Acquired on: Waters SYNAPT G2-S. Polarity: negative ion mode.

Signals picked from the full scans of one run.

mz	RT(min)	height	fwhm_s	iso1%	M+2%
269.139	6.03	2.0e3	6	-	-
440.990	6.03	2.0e3	6	-	-
268.155	6.03	1.8e3	6	-	-
230.139	6.03	1.5e3	3	-	-
285.039	6.03	1.5e3	9	-	-
149.060	6.03	1.4e3	10	-	-
379.011	6.03	1.3e3	7	-	-
245.048	6.03	1.3e3	7	-	-
319.048	6.03	1.2e3	8	-	-
135.045	6.03	1.2e3	7	-	-
341.122	6.03	1.1e3	6	-	-
121.029	6.03	8.7e2	7	-	-
497.069	6.03	7.4e2	15	-	-
304.121	6.03	7.4e2	6	-	-
431.226	6.04	3.5e3	4	-	-
241.086	6.04	3.2e3	8	19	-
364.995	6.04	3.0e3	6	19	-
411.199	6.04	2.6e3	4	-	-
473.068	6.04	2.2e3	4	-	-
445.241	6.04	2.2e3	6	-	-
273.170	6.04	1.6e3	6	-	-
343.025	6.04	1.5e3	6	-	-
665.068	6.04	9.8e2	5	-	-
441.209	6.04	6.3e2	18	-	-
475.085	6.07	4.2e3	6	-	-
373.185	6.07	3.0e3	5	-	-
375.200	6.07	2.4e3	6	-	-
385.184	6.07	2.2e3	4	-	-
386.162	6.07	8.2e2	16	-	-
270.170	6.07	7.5e2	7	-	-
387.164	6.09	4.1e3	5	-	-
507.147	6.09	3.0e3	5	29	-
522.198	6.09	2.0e3	5	-	-
459.219	6.09	1.2e3	7	-	-
317.195	6.09	7.6e2	5	-	-
434.985	6.11	9.1e2	6	-	-
435.006	6.11	8.2e2	7	-	-
435.041	6.11	6.6e2	5	-	-
213.113	6.12	3.2e3	7	-	-
459.055	6.12	9.4e2	6	-	-
690.095	6.12	8.2e2	5	87	-
458.207	6.12	8.2e2	7	-	-
438.748	6.12	7.5e2	5	123	-
437.716	6.12	7.4e2	6	81	-
684.739	6.12	4.3e2	6	-	-
438.954	6.14	1.7e3	5	-	-
439.241	6.14	1.2e3	5	-	-
438.850	6.14	1.0e3	6	-	-
690.294	6.14	1.0e3	7	-	-
439.178	6.14	1.0e3	5	-	-
909.734	6.14	9.9e2	4	-	-
439.355	6.14	9.7e2	5	-	-
439.269	6.14	7.7e2	5	-	-
909.511	6.14	7.3e2	5	-	-
909.343	6.14	7.2e2	7	-	-
437.936	6.14	6.1e2	5	-	-
690.261	6.14	6.1e2	5	-	-
437.808	6.14	5.8e2	7	-	-
239.091	6.16	1.6e3	4	-	-
437.919	6.16	1.2e3	4	-	-
690.050	6.16	1.0e3	5	-	-
459.005	6.16	9.2e2	4	-	-
690.072	6.16	8.5e2	5	77	-
437.781	6.16	8.3e2	4	-	-
437.952	6.16	7.9e2	5	-	-
690.150	6.16	6.2e2	7	-	-
438.895	6.18	1.1e3	5	88	-
439.296	6.18	9.2e2	5	-	-
439.116	6.18	8.5e2	7	-	-
690.029	6.18	7.7e2	7	-	-
359.169	6.19	2.4e3	5	23	-
690.305	6.19	1.0e3	9	-	-
381.157	6.21	6.3e3	5	10	-
431.226	6.21	5.6e3	6	-	-
698.301	6.21	2.0e3	8	50	-
273.169	6.21	2.0e3	5	-	-
675.299	6.21	1.3e3	6	-	-
283.061	6.21	1.1e3	4	-	-
283.154	6.21	4.7e2	9	-	-
387.164	6.23	4.0e3	6	-	-
495.219	6.23	2.1e3	7	43	-
393.063	6.23	8.2e2	19	-	-
230.020	6.23	5.2e2	8	-	-
351.053	6.26	6.0e3	7	19	-
419.225	6.26	3.2e3	5	-	-
347.169	6.26	2.0e3	5	-	-
407.131	6.26	1.0e3	12	-	-
412.203	6.26	8.8e2	6	-	-
285.169	6.26	8.3e2	10	-	-
426.158	6.26	5.8e2	7	-	-
392.133	6.27	3.6e3	7	-	-
475.120	6.27	3.1e3	7	-	-
255.160	6.27	2.3e3	6	-	-
301.201	6.27	1.6e3	4	-	-
429.210	6.27	1.4e3	9	-	-
329.117	6.27	1.1e3	5	-	-
284.150	6.27	6.8e2	9	-	-
489.266	6.27	6.7e2	15	-	-
526.032	6.27	4.8e2	7	-	-
565.282	6.29	7.1e3	3	-	-
577.244	6.29	4.8e3	4	-	-
445.242	6.29	2.1e3	8	-	-
292.121	6.29	1.9e3	4	-	-
413.179	6.29	1.5e3	30	-	-
458.237	6.29	1.4e3	4	-	-
461.237	6.29	9.2e2	9	-	-
1189.548	6.29	7.4e2	4	-	-
497.072	6.29	4.6e2	5	-	-
629.274	6.31	4.4e3	4	-	-
113.024	6.31	4.0e3	7	-	-
400.195	6.31	3.6e3	3	-	-
371.131	6.31	3.6e3	5	-	-
285.133	6.31	2.7e3	5	-	-
475.085	6.31	2.5e3	4	-	-
399.163	6.31	1.9e3	4	-	-
423.124	6.31	1.8e3	3	-	-
307.031	6.31	1.4e3	7	-	-
427.157	6.31	1.2e3	5	-	-
264.125	6.31	9.4e2	6	-	-
266.139	6.31	9.1e2	13	-	-
532.217	6.31	7.3e2	8	-	-
418.216	6.31	5.6e2	5	-	-
395.170	6.31	5.2e2	16	-	-
337.130	6.32	6.2e3	4	-	-
429.173	6.32	5.8e3	6	21	-
473.069	6.32	4.8e3	6	-	-
348.146	6.32	3.7e3	5	22	-
411.163	6.32	3.0e3	8	-	-
385.185	6.32	2.5e3	6	-	-
371.206	6.32	1.9e3	3	-	-
361.185	6.32	1.2e3	5	-	-
351.179	6.32	9.4e2	6	-	-
602.220	6.32	5.0e2	6	-	-
243.033	6.32	4.8e2	6	-	-
200.129	6.34	6.7e3	3	-	-
212.129	6.34	5.0e3	5	-	-
329.159	6.34	4.5e3	4	-	-
375.200	6.34	3.9e3	4	-	-
285.076	6.34	3.7e3	3	-	-
196.098	6.34	2.5e3	5	-	-
563.266	6.34	2.5e3	4	-	-
957.497	6.34	2.4e3	4	-	-
497.199	6.34	1.6e3	4	-	-
338.040	6.34	1.2e3	14	-	-
207.994	6.34	9.4e2	11	-	-
433.204	6.34	9.2e2	15	-	-
594.275	6.34	8.4e2	5	-	-
290.999	6.34	7.9e2	6	-	-
214.144	6.34	7.8e2	10	-	-
387.100	6.34	6.5e2	5	-	-
511.252	6.34	5.3e2	6	-	-
239.164	6.34	4.9e2	5	-	-
339.038	6.34	4.5e2	10	-	-
247.010	6.34	4.2e2	6	-	-
334.165	6.36	5.0e3	5	-	-
175.025	6.36	4.6e3	8	-	-
297.170	6.36	2.0e3	9	-	-
407.168	6.36	1.4e3	4	-	-
274.111	6.36	7.2e2	5	-	-
296.185	6.36	7.0e2	7	-	-
467.189	6.36	6.7e2	8	-	-
313.071	6.36	6.2e2	9	-	-
565.217	6.36	4.3e2	6	-	-
512.264	6.38	6.1e3	4	29	-
304.121	6.38	4.6e3	6	-	-
215.128	6.38	3.6e3	6	-	-
359.169	6.38	3.3e3	7	-	-
455.189	6.38	2.3e3	5	35	-
162.023	6.38	1.9e3	7	-	-
193.035	6.38	1.8e3	5	-	-
399.200	6.38	1.4e3	8	-	-
349.131	6.38	1.1e3	7	-	-
240.124	6.38	1.1e3	6	-	-
337.085	6.38	7.4e2	4	-	-
268.154	6.38	7.4e2	10	-	-
319.162	6.38	5.8e2	8	-	-
364.178	6.39	3.7e3	5	-	-
457.205	6.39	3.4e3	7	24	-
392.136	6.39	2.8e3	6	19	-
470.181	6.39	2.2e3	5	42	-
389.178	6.39	2.1e3	11	21	-
358.132	6.39	1.8e3	6	-	-
459.222	6.39	1.2e3	9	-	-
263.128	6.39	1.2e3	6	-	-
235.133	6.39	1.2e3	5	-	-
421.159	6.39	1.1e3	15	-	-
255.066	6.39	1.1e3	6	-	-
281.175	6.39	8.0e2	13	-	-
370.982	6.39	7.6e2	7	-	-
453.172	6.39	6.9e2	8	-	-
421.189	6.39	5.0e2	8	-	-
223.133	6.39	4.7e2	7	-	-
337.037	6.41	5.4e3	14	-	-
483.180	6.41	5.3e3	7	-	-
249.116	6.41	2.3e3	6	-	-
491.282	6.41	1.1e3	4	-	-
362.162	6.41	1.1e3	20	-	-
527.245	6.41	8.6e2	5	-	-
414.185	6.41	7.9e2	8	-	-
163.040	6.41	6.9e2	7	-	-
